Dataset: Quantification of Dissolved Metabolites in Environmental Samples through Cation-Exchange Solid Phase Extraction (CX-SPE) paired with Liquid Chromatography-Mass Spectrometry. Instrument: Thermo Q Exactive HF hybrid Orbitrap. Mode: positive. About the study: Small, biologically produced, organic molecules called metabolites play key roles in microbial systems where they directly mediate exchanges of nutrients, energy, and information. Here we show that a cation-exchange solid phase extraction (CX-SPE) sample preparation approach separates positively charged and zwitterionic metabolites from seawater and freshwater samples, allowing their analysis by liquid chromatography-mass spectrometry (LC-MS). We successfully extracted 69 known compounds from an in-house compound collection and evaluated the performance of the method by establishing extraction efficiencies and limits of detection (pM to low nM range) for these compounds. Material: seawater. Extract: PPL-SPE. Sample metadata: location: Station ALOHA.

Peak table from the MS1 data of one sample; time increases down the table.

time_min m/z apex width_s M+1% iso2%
5.54 247.166 2.5e4 57 - -
5.54 144.928 2.4e4 103 - -
5.54 506.040 2.1e4 22 - -
5.54 61.049 2.0e4 26 - -
5.54 421.048 1.9e4 7 - -
5.55 165.076 1.4e5 23 - -
5.55 182.102 1.2e5 22 - -
5.55 424.141 6.4e4 18 - -
5.55 474.269 5.3e4 241 - -
5.55 590.064 4.9e4 69 - -
5.55 158.097 2.4e4 66 - -
5.55 136.076 2.3e4 51 - -
5.55 120.056 2.3e4 17 - -
5.55 320.171 2.2e4 31 - -
5.55 358.162 2.1e4 42 - -
5.55 147.065 2.1e4 13 - -
5.55 695.145 2.0e4 9 - -
5.55 297.049 2.0e4 8 - -
5.55 213.160 2.0e4 13 - -
5.55 316.321 1.9e4 21 - -
5.55 238.108 1.9e4 28 - -
5.55 137.082 1.9e4 8 - -
5.57 187.058 8.5e4 24 - -
5.57 210.134 5.4e4 21 - -
5.57 401.248 4.1e4 302 - -
5.57 227.183 2.8e4 28 - -
5.57 153.066 2.5e4 85 - -
5.57 369.101 2.3e4 11 - -
5.57 100.051 1.9e4 16 - -
5.57 127.050 1.7e4 30 - -
5.57 108.081 1.7e4 8 - -
5.58 136.994 3.2e4 26 - -
5.58 180.160 2.4e4 78 - -
5.58 412.993 2.2e4 8 - -
5.58 196.097 2.1e4 16 - -
5.58 289.176 2.0e4 6 - -
5.58 258.243 2.0e4 51 - -
5.58 352.321 1.8e4 20 - -
5.58 382.201 1.8e4 4 - -
5.58 106.066 1.8e4 12 - -
5.58 245.113 1.7e4 6 - -
5.62 444.281 2.6e4 25 - -
5.62 460.270 2.6e4 73 - -
5.62 445.667 2.4e4 9 - -
5.62 256.264 2.2e4 19 - -
5.62 324.077 2.1e4 15 - -
5.62 124.040 2.0e4 18 - -
5.62 85.040 1.8e4 27 - -
5.63 128.107 2.5e4 36 - -
5.63 140.986 2.4e4 17 - -
5.63 89.060 2.3e4 41 - -
5.63 410.374 2.1e4 7 - -
5.63 252.123 1.9e4 9 - -
5.63 188.092 1.7e4 16 - -
5.63 102.055 1.7e4 23 - -
5.65 105.070 2.0e4 23 - -
5.65 91.042 1.9e4 5 - -
5.65 134.060 1.8e4 6 - -
5.66 213.094 1.0e5 17 - -
5.66 209.154 3.6e4 306 - -
5.66 126.078 3.4e4 21 - -
5.66 298.176 1.9e4 6 - -
5.66 194.129 1.9e4 23 - -
5.68 318.300 2.6e4 57 - -
5.68 167.118 1.8e4 22 - -
5.70 372.961 2.4e4 86 - -
5.71 150.113 2.7e4 39 - -
5.71 137.082 2.1e4 11 - -
5.71 245.095 1.7e4 11 - -
5.73 275.278 3.8e4 208 - -
5.73 158.118 2.8e4 53 - -
5.73 335.159 2.4e4 77 - -
5.73 403.234 1.9e4 22 - -
5.73 198.113 1.8e4 12 - -
5.74 133.064 4.6e4 335 - -
5.74 177.114 1.9e4 9 - -
5.74 164.118 1.9e4 11 - -
5.74 213.196 1.8e4 22 - -
5.74 264.123 1.8e4 5 - -
5.76 372.187 2.0e4 32 - -
5.76 192.123 1.8e4 27 - -
5.76 89.108 1.7e4 22 - -
5.77 474.144 1.9e4 6 - -
5.79 130.061 1.8e4 5 - -
5.80 400.244 1.7e5 309 - -
5.80 143.084 6.9e4 6 - -
5.80 399.972 1.8e4 26 - -
5.80 318.155 1.7e4 8 - -
5.82 439.211 2.2e4 27 - -
5.82 613.246 1.9e4 9 - -
5.84 251.223 1.9e4 10 - -
5.85 126.077 3.1e4 8 - -
5.87 178.986 2.0e4 33 - -
5.88 212.900 2.2e4 28 - -
5.88 464.993 2.0e4 14 - -
5.88 148.112 1.9e4 12 - -
5.88 155.087 1.9e4 14 - -
5.90 146.118 4.1e4 34 - -
5.90 198.076 2.9e4 40 - -
5.90 220.169 2.2e4 48 - -
5.90 217.069 2.0e4 14 - -
5.91 82.066 2.2e4 17 - -
5.91 82.946 2.0e4 27 - -
5.91 312.041 2.0e4 27 - -
5.91 422.203 1.9e4 18 - -
5.93 302.244 4.5e4 138 - -
5.93 353.207 3.8e4 328 - -
5.93 196.108 2.7e4 23 - -
5.93 256.264 2.3e4 38 - -
5.93 309.145 2.1e4 24 - -
5.93 267.134 1.9e4 19 - -
5.95 126.077 3.3e4 5 - -
5.95 371.327 2.5e4 66 - -
5.95 141.102 1.8e4 16 - -
5.96 140.068 2.4e4 25 - -
5.96 247.129 2.4e4 24 - -
5.96 381.110 2.2e4 19 - -
5.96 506.040 2.2e4 24 - -
5.96 394.234 2.1e4 5 - -
5.96 216.124 2.0e4 21 - -
5.98 354.051 1.9e4 22 - -
5.98 102.055 1.7e4 8 - -
5.99 143.084 1.2e5 11 - -
5.99 225.123 2.1e4 55 - -
5.99 339.265 1.9e4 10 - -
5.99 312.144 1.7e4 6 - -
6.01 137.082 1.8e4 15 - -
6.02 150.128 2.3e4 34 - -
6.02 109.102 2.0e4 21 - -
6.04 277.199 4.9e4 268 - -
6.04 208.170 2.7e4 205 - -
6.04 663.453 2.5e4 66 - -
6.04 294.134 2.0e4 18 - -
6.04 167.118 2.0e4 19 - -
6.04 158.097 2.0e4 37 - -
6.04 213.160 2.0e4 24 - -
6.04 89.108 1.9e4 8 - -
6.04 135.044 1.9e4 17 - -
6.04 214.180 1.9e4 13 - -
6.06 200.134 1.3e5 24 - -
6.06 97.084 1.1e5 25 - -
6.06 227.212 9.8e4 308 - -
6.06 164.107 2.1e4 63 - -
6.06 461.139 2.0e4 5 - -
6.06 172.097 1.8e4 11 - -
6.06 428.384 1.7e4 8 - -
6.06 100.051 1.7e4 17 - -
6.06 105.034 1.7e4 6 - -
6.07 442.275 4.5e4 323 - -
6.07 229.199 3.4e4 218 - -
6.07 245.150 3.3e4 32 - -
6.07 212.164 2.2e4 74 - -
6.07 245.113 2.1e4 26 - -
6.07 240.123 1.9e4 21 - -
6.07 406.057 1.7e4 30 - -
6.09 98.091 3.8e4 22 - -
6.09 243.149 3.1e4 232 - -
6.09 137.071 2.8e4 39 - -
6.09 371.229 2.2e4 39 - -
6.09 264.123 2.1e4 15 - -
6.09 198.113 2.1e4 6 - -
6.09 294.207 1.9e4 7 - -
6.09 139.073 1.8e4 14 - -
6.09 230.118 1.8e4 20 - -
6.10 227.424 2.0e4 18 - -
6.12 492.324 5.8e4 274 - -
6.12 411.260 2.7e4 81 - -
6.12 214.144 2.0e4 10 - -
6.12 120.056 1.9e4 14 - -
6.13 290.269 7.6e4 206 - -
6.13 126.078 3.4e4 20 - -
6.13 406.222 2.0e4 10 - -
6.13 218.211 2.0e4 31 - -
6.13 445.667 1.9e4 34 - -
6.13 140.959 1.9e4 7 - -
6.13 113.060 1.9e4 30 - -
6.13 124.040 1.8e4 18 - -
6.13 177.113 1.8e4 16 - -
6.15 240.142 2.8e4 114 - -
6.15 175.098 2.5e4 171 - -
6.15 254.139 2.5e4 25 - -
6.15 410.374 2.4e4 22 - -
6.15 344.228 2.2e4 13 - -
6.17 61.049 1.7e4 6 - -
6.18 197.128 3.5e4 39 - -
6.18 145.986 2.5e4 104 - -
6.18 505.121 2.0e4 31 - -
6.18 180.113 1.9e4 37 - -
6.18 358.162 1.9e4 19 - -
6.20 209.129 3.1e4 192 - -
6.20 119.086 2.2e4 17 - -
6.21 264.123 2.4e4 7 - -
6.21 298.176 2.2e4 23 - -
6.23 243.134 2.0e4 17 - -
6.24 103.087 1.1e5 4 - -
6.24 343.296 6.1e4 263 - -
6.24 164.067 1.9e4 6 - -
6.24 108.081 1.8e4 15 - -
6.24 89.060 1.8e4 14 - -
6.26 127.050 1.9e4 17 - -
